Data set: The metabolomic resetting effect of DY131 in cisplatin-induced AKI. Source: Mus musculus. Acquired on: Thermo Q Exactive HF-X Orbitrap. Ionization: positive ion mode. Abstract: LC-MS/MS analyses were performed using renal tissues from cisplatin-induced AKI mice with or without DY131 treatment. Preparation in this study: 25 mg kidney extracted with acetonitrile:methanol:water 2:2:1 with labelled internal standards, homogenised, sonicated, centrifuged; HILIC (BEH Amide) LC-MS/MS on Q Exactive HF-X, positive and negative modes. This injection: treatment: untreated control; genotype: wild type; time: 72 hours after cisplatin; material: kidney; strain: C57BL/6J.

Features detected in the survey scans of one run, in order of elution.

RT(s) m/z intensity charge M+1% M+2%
568 103.1 1.4e4 - - -
569 74.1 4.8e4 - - -
569 182.1 4.0e4 - - -
570 210.2 2.0e4 - - -
570 304.1 9.1e3 - - -
571 239.1 6.7e4 - - -
571 242.2 3.1e4 - - -
571 476.3 2.4e4 - - -
571 311.2 1.7e4 - - -
571 204.1 1.6e4 - - -
571 282.2 1.1e4 - - -
571 476.8 1.1e4 - - -
572 325.2 2.6e4 - - -
572 430.2 2.3e4 - - -
572 322.2 2.2e4 - - -
572 244.2 1.6e4 - - -
572 292.2 1.5e4 - - -
572 263.0 1.4e4 - - -
572 260.2 1.2e4 - - -
572 264.2 8.3e3 - - -
572 501.2 6.6e3 - - -
573 179.1 1.8e4 - - -
573 375.1 1.8e4 - - -
573 307.2 1.3e4 - - -
574 206.7 8.6e4 - - -
574 236.1 6.8e4 - - -
574 195.1 3.0e4 - - -
574 192.1 7.0e3 - - -
575 276.1 9.2e3 - - -
575 216.1 9.0e3 - - -
575 203.1 8.4e3 - - -
575 215.1 8.0e3 - - -
575 538.2 5.4e3 - - -
576 165.1 2.2e5 - - -
576 209.2 8.5e4 - - -
576 419.3 3.3e4 - - -
576 151.1 2.6e4 - - -
576 179.1 2.0e4 - - -
576 294.2 1.8e4 - - -
576 234.1 1.0e4 - - -
577 244.2 1.6e4 - - -
577 426.0 9.9e3 - - -
577 75.0 7.5e3 - - -
578 412.2 2.7e4 - - -
578 329.2 1.4e4 - - -
578 255.2 8.6e3 - - -
578 345.1 7.6e3 - - -
579 236.1 7.7e4 - - -
579 177.1 2.9e4 - - -
579 408.2 2.1e4 - - -
579 302.1 1.2e4 - - -
579 338.1 1.0e4 - - -
579 235.1 9.6e3 - - -
579 282.2 8.4e3 - - -
579 501.2 7.3e3 - - -
579 303.1 7.2e3 - - -
580 209.2 8.6e4 1 20 -
580 281.2 1.6e4 - - -
580 312.2 9.2e3 - - -
583 237.2 7.6e4 - - -
583 279.2 1.5e4 - - -
583 285.1 1.4e4 - - -
583 229.1 1.0e4 - - -
583 324.1 8.4e3 - - -
585 252.2 6.5e4 - - -
585 252.7 2.0e4 - - -
585 244.2 1.8e4 - - -
585 287.1 7.7e3 - - -
585 215.1 6.0e3 - - -
586 241.2 1.9e4 - - -
587 344.2 2.8e4 - - -
587 210.2 2.0e4 - - -
587 292.2 1.4e4 - - -
587 294.2 1.4e4 - - -
587 225.2 8.7e4 - - -
587 359.1 6.0e4 - - -
587 254.1 1.9e4 - - -
587 322.2 1.5e4 - - -
587 432.2 1.1e4 - - -
587 75.1 6.5e3 - - -
588 237.2 7.1e4 - - -
588 256.3 3.5e4 - - -
588 267.1 1.4e4 - - -
588 264.2 1.3e4 - - -
589 195.1 3.0e4 - - -
590 186.1 1.6e4 - - -
590 684.2 7.9e3 - - -
591 326.2 3.5e4 - - -
592 95.1 8.7e4 - - -
592 228.2 5.1e4 - - -
592 177.1 3.0e4 - - -
592 198.1 1.9e4 - - -
592 261.1 1.3e4 - - -
593 310.2 8.4e4 - - -
593 74.1 5.6e4 - - -
593 281.0 4.8e4 - - -
593 221.1 2.2e4 - - -
593 103.1 1.6e4 - - -
593 250.2 1.5e4 - - -
593 381.0 5.6e3 - - -
594 224.1 4.4e4 - - -
594 325.2 4.0e4 - - -
594 187.1 3.6e4 - - -
594 257.1 3.1e4 - - -
594 133.1 1.7e4 - - -
594 276.2 9.6e3 - - -
595 214.1 1.2e4 - - -
595 279.1 1.2e4 - - -
595 240.1 9.0e3 - - -
596 328.2 7.8e4 - - -
596 292.2 1.4e4 - - -
596 216.1 9.5e3 - - -
597 237.2 1.1e5 - - -
597 238.2 4.6e4 - - -
597 166.1 3.9e4 - - -
597 233.9 2.0e4 - - -
598 288.3 2.9e5 1 16 -
598 194.2 1.9e5 - - -
598 351.2 2.6e4 - - -
598 220.9 2.5e4 - - -
598 179.1 2.2e4 - - -
598 235.2 1.5e4 - - -
598 253.2 1.5e4 - - -
598 251.2 1.2e4 - - -
598 402.1 1.2e4 - - -
598 220.1 1.1e4 - - -
598 82.1 1.1e4 - - -
598 433.3 8.0e3 - - -
598 218.1 7.8e3 - - -
599 153.1 8.1e4 - - -
599 212.2 7.3e4 - - -
599 80.0 4.4e4 - - -
599 187.1 3.4e4 - - -
599 309.2 1.8e4 - - -
599 294.2 1.5e4 - - -
599 161.1 1.4e4 - - -
599 270.2 1.4e4 - - -
599 230.2 1.2e4 - - -
599 360.1 1.2e4 - - -
600 139.1 8.0e4 - - -
600 177.1 5.0e4 - - -
600 233.2 8.6e3 - - -
600 192.1 8.5e3 - - -
600 263.1 5.5e3 - - -
601 181.0 2.0e5 - - -
601 288.1 3.2e4 - - -
601 199.2 3.2e4 - - -
601 330.1 1.0e4 - - -
601 433.3 8.2e3 - - -
602 80.0 4.1e4 - - -
602 329.2 1.5e4 - - -
602 219.2 1.3e4 - - -
602 71.3 3.4e3 - - -
603 256.3 2.1e5 - - -
603 153.1 7.1e4 - - -
603 663.5 1.8e4 1 42 -
603 205.2 1.7e4 - - -
603 282.2 1.0e4 - - -
603 262.2 8.5e3 - - -
604 237.2 9.1e4 - - -
604 135.1 1.4e4 - - -
604 235.2 1.2e4 - - -
604 183.1 1.2e4 - - -
605 235.9 2.3e4 - - -
605 211.1 2.2e4 - - -
605 277.1 7.0e3 - - -
606 268.1 4.3e4 - - -
606 216.1 6.6e3 - - -
607 257.3 3.8e4 - - -
607 75.1 6.6e3 - - -
608 191.2 5.1e4 - - -
608 103.1 1.6e4 - - -
609 310.2 4.5e4 - - -
609 329.2 9.7e3 - - -
609 145.1 9.3e3 - - -
609 303.1 7.3e3 - - -
610 177.1 6.4e4 - - -
610 212.2 4.2e4 - - -
611 181.0 1.1e5 - - -
611 323.2 1.2e4 - - -
611 217.1 8.4e3 - - -
612 233.2 6.0e3 - - -
613 134.1 2.1e4 - - -
613 223.0 1.1e4 - - -
613 82.1 7.2e3 - - -
613 287.1 6.8e3 - - -
613 229.2 5.7e3 - - -
614 187.1 3.3e4 - - -
614 199.2 2.9e4 - - -
615 329.2 9.3e3 - - -
615 240.1 5.5e3 - - -
615 366.9 5.3e3 - - -
615 260.2 4.9e3 - - -
616 269.1 7.9e3 - - -
617 225.2 5.1e4 - - -
617 386.1 3.1e4 - - -
617 161.1 8.9e3 - - -
617 261.1 8.0e3 - - -
617 234.1 7.6e3 - - -
617 304.1 6.5e3 - - -
